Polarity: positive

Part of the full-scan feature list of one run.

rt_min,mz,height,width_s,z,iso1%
0.07,158.000,1.3e1,4,-,-
0.07,126.964,5.1e0,4,-,-
0.09,153.951,4.1e0,4,-,-
0.11,128.030,5.7e0,6,-,-
0.12,142.965,1.3e1,4,-,-
0.12,111.031,7.1e0,5,-,-
0.12,101.968,7.1e0,5,-,-
0.12,100.507,4.1e0,5,-,-
0.13,128.950,3.8e1,6,-,-
0.16,159.962,1.2e1,5,-,-
0.17,186.956,2.8e1,5,-,-
0.17,149.959,7.1e0,4,-,-
0.18,143.958,2.8e1,10,-,-
0.18,118.942,9.1e0,7,-,-
0.19,117.937,2.1e1,6,-,-
0.19,111.026,1.1e1,4,-,-
0.20,130.001,5.1e0,5,-,-
0.20,147.936,4.1e0,4,-,-
0.21,114.073,8.1e0,6,-,-
0.21,163.093,7.1e0,4,-,-
0.21,128.034,5.1e0,3,-,-
0.22,135.950,1.0e1,4,-,-
0.25,128.954,3.6e1,13,-,-
0.25,114.967,1.2e1,4,-,-
0.28,149.951,8.1e0,5,-,-
0.30,184.989,8.2e0,3,-,-
0.31,130.969,4.0e1,11,-,-
0.31,135.944,9.1e0,3,-,-
0.33,140.957,6.1e0,3,-,-
0.34,100.929,3.0e0,2,-,-
0.35,145.935,2.8e1,14,-,-
0.36,145.968,8.0e0,5,-,-
0.37,107.952,1.1e1,4,-,-
0.38,208.942,3.4e0,7,-,-
0.39,149.944,3.0e0,4,-,-
0.40,114.972,1.0e1,8,-,-
0.41,102.014,6.1e0,7,-,-
0.41,154.961,5.1e0,3,-,-
0.41,241.874,5.1e0,5,-,-
0.42,186.957,3.5e1,9,-,-
0.42,142.959,1.4e1,3,-,-
0.43,186.961,2.9e1,8,-,-
0.46,142.966,1.3e1,4,-,-
0.46,139.021,5.1e0,4,-,-
0.47,117.935,2.1e1,4,-,-
0.47,111.032,4.1e0,4,-,-
0.47,171.154,3.0e0,4,-,-
0.48,143.957,2.1e1,5,-,-
0.48,115.966,5.1e0,6,-,-
0.49,130.000,6.1e0,4,-,-
0.51,236.938,5.1e0,6,-,-
0.51,149.047,4.1e0,6,-,-
0.51,116.971,3.0e0,5,-,-
0.52,107.955,6.1e0,6,-,-
0.58,111.031,5.1e0,3,-,-
0.60,114.978,8.1e0,4,-,-
0.60,102.016,6.1e0,9,-,-
0.61,163.939,5.1e0,7,-,-
0.62,158.004,1.1e1,5,-,-
0.63,139.961,7.6e0,5,-,-
0.63,100.933,5.1e0,4,-,-
0.63,143.961,2.6e1,8,-,-
0.64,128.954,3.2e1,10,-,-
0.64,107.948,6.5e0,4,-,-
0.64,100.510,4.1e0,3,-,-
0.65,118.949,6.1e0,4,-,-
0.66,112.113,1.2e1,4,-,-
0.70,416.871,4.4e1,3,-,-
0.70,215.917,3.8e1,4,-,-
0.70,105.006,2.9e1,5,-,-
0.70,733.764,1.4e1,3,-,-
0.70,110.264,9.0e0,2,-,-
0.71,614.869,3.6e1,4,-,-
0.71,442.872,3.5e1,3,-,-
0.71,755.837,3.5e1,3,-,-
0.71,123.042,2.9e1,5,-,-
0.71,583.893,2.6e1,4,-,-
0.71,297.948,2.6e1,3,-,-
0.71,242.001,2.4e1,4,-,-
0.71,354.939,1.6e1,3,-,-
0.71,679.831,1.1e1,3,-,-
0.72,105.003,2.9e1,4,-,-
0.72,265.930,2.7e1,4,-,-
0.72,117.949,2.4e1,3,-,-
0.72,328.896,2.2e1,4,-,-
0.72,151.950,2.0e1,3,-,-
0.72,113.018,1.5e1,3,-,-
0.73,555.865,4.3e1,3,-,-
0.73,152.040,3.3e1,3,-,-
0.73,132.999,2.9e1,4,-,-
0.74,301.902,3.3e1,5,-,-
0.84,336.952,3.8e1,3,-,-
0.84,176.893,3.7e1,4,-,-
0.86,570.809,2.4e1,2,-,-
0.87,203.053,4.3e1,4,-,-
0.87,118.088,3.7e1,3,-,-
0.87,202.950,1.8e1,2,-,-
0.90,166.916,1.8e1,2,-,-
0.90,130.970,9.2e0,3,-,-
0.93,204.086,3.1e1,3,-,-
0.93,177.063,2.5e1,4,-,-
0.94,109.028,4.3e1,4,-,-
0.94,102.055,2.3e1,10,-,-
0.96,541.131,4.4e1,4,-,-
0.96,381.546,2.9e1,3,-,-
0.96,1080.297,2.4e1,4,-,-
0.96,120.069,2.4e1,4,-,-
0.96,799.125,3.5e1,4,-,-
0.96,247.047,3.4e1,7,-,-
0.96,1545.338,3.2e1,4,-,-
0.96,839.129,2.2e1,3,-,-
0.97,1202.247,4.1e1,3,-,-
0.97,874.072,3.7e1,6,-,-
0.97,1141.241,3.6e1,4,-,-
0.98,519.007,3.7e1,3,-,-
0.98,1337.185,2.0e1,3,-,-
0.99,229.158,3.0e1,4,-,-
0.99,897.076,2.8e1,3,-,-
0.99,862.121,1.9e1,4,-,-
1.00,775.137,2.0e1,5,-,-
1.00,875.075,1.7e1,4,-,-
1.01,836.112,3.9e1,5,-,-
1.02,558.090,2.0e1,3,-,-
1.02,106.049,1.6e1,3,-,-
1.03,397.043,2.8e1,9,-,-
1.03,499.109,1.7e1,4,-,-
1.03,133.060,1.4e1,6,-,-
1.03,120.064,1.1e1,4,-,-
1.04,576.107,2.5e1,3,-,-
1.05,495.016,3.9e1,7,-,-
1.05,602.064,1.0e1,6,-,-
1.06,613.144,2.2e1,5,-,-
1.06,592.998,1.6e1,6,-,-
1.07,126.972,4.1e0,4,-,-
1.07,349.979,7.5e0,5,-,-
1.08,210.938,1.2e1,4,-,-
1.10,205.949,1.9e1,7,-,-
1.11,115.038,1.1e1,7,-,-
1.11,369.016,8.1e0,5,-,-
1.11,392.967,7.1e0,6,-,-
1.12,143.037,2.0e1,3,-,-
1.12,157.015,1.9e1,9,-,-
1.12,433.012,1.3e1,5,-,-
1.12,322.972,1.6e1,4,-,-
1.12,384.072,1.4e1,3,-,-
1.14,169.014,3.6e1,8,-,-
1.14,205.955,2.5e1,3,-,-
1.14,189.044,1.2e1,7,-,-
1.16,139.038,2.0e1,4,-,-
1.16,307.080,1.7e1,7,-,-
1.16,111.040,9.0e0,9,-,-
1.16,460.216,8.1e0,6,-,-
1.17,276.123,1.5e1,2,-,-
1.17,384.093,1.1e1,2,-,-
1.18,148.059,3.0e1,8,-,-
1.18,494.018,1.0e1,2,-,-
1.18,433.991,8.1e0,3,-,-
1.18,158.010,6.1e0,4,-,-
1.18,120.065,6.1e0,4,-,-
1.18,143.967,5.5e0,5,-,-
1.18,497.038,5.1e0,6,-,-
1.19,143.956,1.0e1,8,-,-
1.20,325.049,3.5e1,2,-,-
1.20,145.963,6.8e0,5,-,-
1.21,113.962,2.2e1,6,-,-
1.21,233.977,7.1e0,5,-,-
1.21,433.029,6.1e0,6,-,-
1.21,114.978,6.1e0,4,-,-
1.21,110.008,5.4e0,6,-,-
1.22,158.964,2.3e1,7,-,-
1.22,126.974,5.1e0,4,-,-
1.23,141.958,3.2e1,6,-,-
1.23,128.956,2.1e1,6,-,-
1.23,242.992,2.2e1,2,-,-
1.23,495.023,2.1e1,4,-,-
1.23,138.054,9.9e0,5,-,-
1.24,307.076,1.5e1,5,-,-
1.24,739.166,6.1e0,4,-,-
1.25,158.961,3.1e1,7,-,-
1.27,613.143,8.1e0,4,-,-
1.27,128.030,5.1e0,5,-,-
1.28,104.108,3.9e1,10,-,-
1.28,152.058,2.9e1,5,-,-
1.28,129.021,1.1e1,4,-,-
1.29,138.057,7.1e0,5,-,-
1.30,115.038,1.6e1,5,-,-
1.30,247.052,1.3e1,4,-,-
1.30,184.073,5.1e0,3,-,-
1.30,314.983,4.1e0,3,-,-
1.31,136.060,2.7e1,3,-,-
1.33,124.043,2.9e1,4,-,-
1.33,189.126,8.1e0,6,-,-
1.33,102.055,5.1e0,7,-,-
1.34,113.963,2.2e1,10,-,-
1.34,275.996,1.7e1,3,-,-
1.34,150.057,2.6e1,2,-,-
1.34,143.967,8.1e0,4,-,-
1.34,117.931,5.1e0,4,-,-
1.35,141.962,3.8e1,7,-,-
1.36,134.042,1.6e1,5,-,-
